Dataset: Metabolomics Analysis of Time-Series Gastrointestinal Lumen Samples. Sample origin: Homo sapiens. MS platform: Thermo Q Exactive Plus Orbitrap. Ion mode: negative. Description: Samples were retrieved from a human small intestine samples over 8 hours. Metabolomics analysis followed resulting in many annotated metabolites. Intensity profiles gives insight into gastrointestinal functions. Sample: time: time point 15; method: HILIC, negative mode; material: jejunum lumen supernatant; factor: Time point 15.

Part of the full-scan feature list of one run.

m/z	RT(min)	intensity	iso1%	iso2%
116.024	6.37	8.4e4	-	-
462.285	6.38	4.8e5	27	-
356.174	6.38	1.3e5	37	-
431.229	6.38	1.2e5	29	-
112.984	6.39	3.2e5	-	-
65.013	6.40	1.7e5	-	-
89.023	6.40	4.9e5	-	-
387.203	6.40	1.2e5	24	-
170.995	6.40	1.1e5	-	-
267.073	6.41	2.8e5	11	-
216.086	6.41	2.6e5	11	-
199.060	6.41	2.2e5	-	-
275.113	6.41	1.4e5	-	-
288.609	6.41	8.5e4	35	-
157.035	6.42	1.8e5	-	-
115.919	6.42	1.5e5	-	-
441.123	6.42	8.4e4	24	-
392.218	6.42	7.4e4	28	-
757.271	6.43	1.6e5	47	13
500.267	6.44	2.7e5	32	-
61.987	6.44	1.6e5	-	-
519.076	6.44	1.5e5	27	-
154.036	6.44	8.4e4	-	-
128.034	6.44	7.4e4	-	-
112.984	6.45	3.4e5	-	-
261.127	6.45	4.6e5	12	5
200.055	6.46	1.2e5	-	-
289.616	6.46	1.6e5	46	-
636.298	6.47	7.9e4	38	-
600.227	6.47	1.2e5	34	-
187.940	6.47	4.0e5	-	-
462.285	6.47	2.1e5	25	-
498.288	6.47	1.5e5	-	-
443.286	6.47	1.5e5	-	-
233.066	6.47	8.2e4	-	-
449.309	6.47	7.8e4	-	-
395.156	6.47	7.4e4	-	-
508.030	6.47	7.4e4	31	-
348.192	6.48	1.7e5	19	-
203.066	6.48	1.3e5	-	-
